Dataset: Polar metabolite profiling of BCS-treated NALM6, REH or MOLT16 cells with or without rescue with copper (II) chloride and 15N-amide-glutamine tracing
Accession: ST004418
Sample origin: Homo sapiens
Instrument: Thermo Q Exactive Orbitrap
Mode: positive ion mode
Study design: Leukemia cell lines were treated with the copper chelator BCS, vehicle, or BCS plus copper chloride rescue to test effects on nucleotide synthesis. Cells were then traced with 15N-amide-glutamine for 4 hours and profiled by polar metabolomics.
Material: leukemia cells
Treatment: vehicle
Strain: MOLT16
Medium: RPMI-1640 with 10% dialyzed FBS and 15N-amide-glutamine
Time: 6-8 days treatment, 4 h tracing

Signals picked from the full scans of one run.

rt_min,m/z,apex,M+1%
9.66,74.096,3.0e6,-
9.66,216.063,2.4e6,4
9.68,106.050,6.7e6,-
9.71,184.074,2.0e8,5
9.71,162.076,1.5e7,7
9.71,262.050,4.3e6,-
9.71,399.143,4.1e6,14
9.71,131.047,3.3e6,-
9.71,367.137,3.1e6,13
9.71,144.066,1.9e6,-
9.71,206.055,1.9e6,-
9.71,125.000,1.4e6,-
9.73,134.045,4.8e6,-
9.73,85.076,1.6e6,-
9.75,118.086,1.4e6,-
9.78,263.086,5.7e6,9
9.85,98.071,3.7e7,-
9.93,134.045,1.2e7,-
9.93,148.074,1.0e7,6
9.93,180.087,2.8e6,-
9.93,74.097,2.2e6,-
9.93,88.039,1.3e6,-
9.93,103.087,1.2e6,-
9.93,85.076,1.2e6,-
9.95,505.070,3.6e7,20
9.95,261.071,1.6e6,-
9.95,173.021,1.2e6,-
9.98,508.073,5.5e6,18
9.98,321.091,5.3e6,-
9.98,322.088,2.2e6,13
9.98,527.052,1.9e6,21
9.98,419.081,1.1e6,20
10.00,329.060,1.9e6,-
10.00,85.040,1.1e6,-
10.03,98.071,3.2e7,-
10.03,477.080,6.2e6,20
10.03,250.092,5.0e6,-
10.03,275.087,3.2e6,11
10.03,99.079,2.5e6,-
10.03,459.070,1.6e6,20
10.03,81.045,1.3e6,-
10.03,158.154,1.1e6,-
10.03,489.115,1.1e6,29
10.10,118.086,2.5e6,5
10.10,428.035,1.5e6,-
10.12,87.092,1.2e6,-
10.15,148.061,2.8e7,6
10.15,167.074,1.3e7,17
10.15,148.074,1.0e7,6
10.15,120.066,6.4e6,3
10.15,74.097,3.4e6,4
10.15,102.055,3.1e6,4
10.15,180.087,1.5e6,-
10.15,166.077,1.4e6,-
10.15,88.076,1.1e6,-
10.17,84.044,1.9e6,-
10.20,98.071,1.6e7,-
10.22,320.107,2.5e6,9
10.22,608.089,2.4e6,43
10.25,166.071,2.4e8,-
10.25,293.097,9.0e6,10
10.25,239.066,3.3e6,-
10.25,230.065,1.6e6,10
10.25,204.087,1.4e6,-
10.27,100.063,2.2e6,-
10.27,124.082,1.2e6,-
10.30,124.087,1.9e8,7
10.30,98.071,3.7e7,5
10.30,99.079,3.8e6,3
10.30,125.084,2.0e6,7
10.30,81.045,1.9e6,-
10.30,85.040,1.3e6,-
10.32,120.066,1.3e6,-
10.34,98.071,3.7e7,-
10.34,451.119,1.1e6,19
10.39,130.050,1.8e7,-
10.39,210.061,1.7e7,6
10.39,192.051,1.5e7,6
10.39,148.074,8.5e6,-
10.39,233.026,6.9e6,7
10.39,191.067,6.4e6,6
10.39,165.088,4.7e6,-
10.39,402.086,3.9e6,15
10.39,174.040,3.9e6,-
10.39,120.066,3.8e6,-
10.39,350.070,3.4e6,12
10.39,257.076,3.2e6,-
10.39,322.075,3.2e6,12
10.39,329.060,2.9e6,14
10.39,275.087,2.7e6,-
10.39,134.045,2.4e6,-
10.39,291.081,2.3e6,9
10.39,208.045,2.1e6,-
10.39,258.109,2.1e6,-
10.39,296.096,2.1e6,10
10.39,131.047,2.0e6,-
10.39,224.076,2.0e6,-
10.39,407.042,1.9e6,11
10.39,278.086,1.8e6,8
10.39,294.081,1.8e6,-
10.39,384.076,1.7e6,-
10.39,84.044,1.6e6,-
10.39,74.097,1.6e6,-
10.39,231.097,1.5e6,-
10.39,203.067,1.5e6,-
10.39,428.083,1.5e6,13
10.39,446.093,1.3e6,-
10.39,180.087,1.3e6,-
10.39,251.087,1.3e6,-
10.39,304.065,1.3e6,-
10.39,276.070,1.2e6,-
10.39,368.080,1.2e6,13
10.39,142.027,1.2e6,-
10.39,164.056,1.2e6,-
10.39,332.060,1.1e6,16
10.39,213.048,1.1e6,-
10.39,228.071,1.1e6,-
10.44,124.087,1.3e8,7
10.44,99.075,1.5e6,-
10.52,231.011,9.5e6,7
10.52,204.050,5.5e6,8
10.52,337.087,1.6e6,12
10.52,226.056,1.6e6,-
10.52,244.045,1.2e6,-
10.54,263.123,3.0e6,11
10.54,314.107,2.0e6,13
10.59,124.087,1.0e8,7
10.59,98.071,2.8e7,-
10.59,81.045,1.3e6,-
10.64,165.088,4.7e6,4
10.64,148.074,4.4e6,5
10.66,74.097,2.6e6,-
10.71,130.050,4.2e6,-
10.71,390.063,1.3e6,-
10.74,165.088,2.9e6,-
10.79,98.071,8.9e6,-
10.84,347.071,5.7e6,12
10.84,369.052,3.0e6,14
10.84,489.085,1.1e6,-
10.89,124.087,8.1e7,-
10.94,391.097,4.1e6,14
10.96,340.086,6.2e6,11
10.96,261.071,1.2e6,-
10.96,377.081,1.2e6,15
11.01,124.087,8.0e7,-
11.03,250.092,2.8e6,11
11.06,210.061,1.5e7,6
11.06,348.055,3.7e6,12
11.06,304.065,1.8e6,11
11.08,212.095,4.1e6,7
11.08,118.086,1.6e6,-
11.08,584.088,1.2e6,32
11.11,508.003,1.7e7,13
11.11,570.998,3.1e6,27
11.11,405.008,1.6e6,-
11.13,365.081,2.0e7,13
11.13,529.972,6.5e6,24
11.13,231.011,4.7e6,7
11.13,226.056,4.3e6,7
11.13,737.992,3.7e6,34
11.13,136.062,2.8e6,6
11.13,334.089,1.2e6,15
11.18,124.087,4.9e7,-
11.35,124.087,4.0e7,-
11.40,247.056,4.0e6,8
11.48,305.097,2.5e6,12
11.48,242.641,1.3e6,23
11.50,327.079,1.6e6,11
11.58,230.027,1.7e6,7
11.70,377.081,1.4e6,16
11.75,216.050,1.5e6,8
11.77,364.097,1.0e7,13
11.77,166.071,3.6e6,-
11.77,260.039,1.5e6,8
11.80,190.035,4.4e6,-
11.80,225.072,3.9e6,-
11.80,208.045,2.7e6,-
11.85,307.076,3.8e6,12
11.85,247.055,3.8e6,9
11.85,619.163,1.1e6,21
11.90,366.065,9.5e6,13
11.90,253.103,1.4e6,9
11.92,388.047,1.5e6,12
11.92,123.041,1.1e6,14
11.95,322.075,3.6e6,12
12.00,162.076,5.2e6,7
12.02,180.087,6.9e6,7
12.10,162.076,5.0e6,-
12.17,171.149,2.3e6,-
12.17,364.098,2.3e6,13
12.20,484.976,1.4e6,-
12.25,171.150,2.3e6,-
12.73,180.087,3.7e6,-
12.85,171.149,2.2e6,-
12.90,133.097,1.8e6,5
13.16,162.076,1.6e6,-
13.18,408.112,1.3e6,17
13.18,523.999,1.2e6,15
13.21,171.149,2.3e6,-
13.21,363.055,2.3e6,14
13.23,385.036,1.8e6,13
13.31,171.149,2.2e6,-
13.92,344.057,7.5e6,12
13.92,171.149,2.4e6,-
13.95,322.075,6.6e6,12
14.05,130.086,2.2e6,7
14.05,147.113,2.1e6,6
14.07,155.127,5.4e6,-
14.07,137.104,2.8e6,-
14.61,175.119,7.5e7,7
14.61,74.097,1.2e6,-
14.63,197.101,1.2e6,7
14.63,176.117,1.1e6,6
14.66,185.127,2.3e7,-
14.68,171.149,2.4e6,-
15.22,171.149,2.2e6,-
15.58,171.149,2.3e6,-
16.17,171.149,2.2e6,-
16.71,74.097,1.1e6,-
16.89,171.149,2.3e6,-
17.14,176.103,3.7e6,6
17.30,171.149,2.3e6,-
17.35,163.072,1.5e6,6
17.45,163.072,1.7e6,-
17.68,171.149,2.2e6,-
17.71,128.954,1.4e6,-
17.94,171.149,2.2e6,-
17.99,165.087,5.7e6,5
18.77,168.946,2.6e6,-
18.86,171.149,2.8e6,-
18.96,158.165,1.6e6,10
19.06,208.939,8.6e6,-
19.06,128.957,3.5e6,-
19.06,234.930,1.1e6,-
19.08,698.788,5.2e6,8
19.08,130.958,3.3e6,-
19.08,720.771,2.9e6,-
19.08,342.884,1.7e6,-
19.08,643.836,1.7e6,-
19.08,623.825,1.4e6,-
19.08,634.816,1.1e6,-
19.11,234.917,1.5e8,3
19.11,168.946,5.7e7,-
19.11,552.812,1.6e7,7
19.11,676.805,6.4e6,10
19.11,614.807,6.0e6,9
19.11,592.802,5.8e6,5
19.11,314.901,5.0e6,-
19.11,906.773,4.0e6,-
19.11,782.770,2.7e6,14
19.11,354.894,2.1e6,-
19.11,804.754,2.0e6,16
19.11,581.837,1.8e6,-
19.11,727.817,1.5e6,-
19.11,742.754,1.5e6,-
19.11,826.736,1.5e6,-
19.11,844.768,1.4e6,-
19.11,707.807,1.4e6,-
19.11,780.797,1.4e6,-
19.11,864.778,1.3e6,24
19.11,601.847,1.3e6,-
19.11,358.917,1.2e6,-
19.13,380.873,5.0e7,4
19.13,318.898,2.1e7,4
19.13,486.838,1.9e7,-
19.13,424.863,1.6e7,5
19.13,508.846,8.5e6,7
19.13,464.881,7.9e6,-
19.13,592.828,7.2e6,-
19.13,632.844,6.9e6,-
19.13,716.826,6.0e6,11
19.13,636.790,5.9e6,-
19.13,548.866,5.8e6,10
19.13,526.884,5.7e6,9
19.13,658.772,5.2e6,11
19.13,738.809,4.7e6,-
19.13,800.807,3.7e6,20
19.13,212.936,2.9e6,-
19.13,760.787,2.5e6,16
19.13,990.755,2.3e6,-
19.13,764.732,2.0e6,10
19.13,499.828,1.2e6,-
19.13,758.814,1.1e6,-
19.13,539.848,1.1e6,-
19.15,128.954,4.9e8,1
19.15,274.909,1.4e8,3
19.15,340.880,8.1e7,4
19.15,402.881,1.7e7,5
19.15,296.917,1.2e7,5
19.15,486.864,9.4e6,7
19.15,570.845,9.3e6,9
19.15,654.827,8.3e6,10
19.15,530.829,7.0e6,-
19.15,252.928,4.8e6,-
19.15,884.789,3.9e6,14
19.15,822.791,3.7e6,18
19.15,420.866,2.8e6,-
19.15,694.843,2.5e6,14
19.15,610.861,2.1e6,-
19.15,928.756,2.0e6,12
19.15,769.805,1.9e6,15
19.15,811.799,1.8e6,-
19.15,674.832,1.7e6,-
19.15,778.824,1.4e6,14
19.15,665.818,1.4e6,-
19.15,853.787,1.3e6,23
19.15,950.733,1.1e6,-
19.18,446.845,3.7e7,5
19.18,358.891,2.6e6,-
19.18,968.771,2.5e6,-
19.18,698.761,1.9e6,-
19.18,685.824,1.9e6,14
19.18,696.816,1.8e6,18
19.18,550.839,1.1e6,-
19.20,274.935,1.4e6,-
19.23,128.958,4.2e6,-
19.23,612.834,1.5e6,-
19.32,128.949,2.7e6,-
19.37,128.950,1.3e6,-
19.52,146.165,1.4e6,-
19.77,250.891,2.2e6,2
19.77,290.883,1.9e6,3
19.77,356.855,1.1e6,-
19.82,144.928,1.1e7,1
19.82,176.876,1.1e6,-
19.84,306.857,1.2e6,-
19.89,266.865,1.7e6,3
19.95,78.956,1.4e6,-
19.97,160.902,9.3e6,1
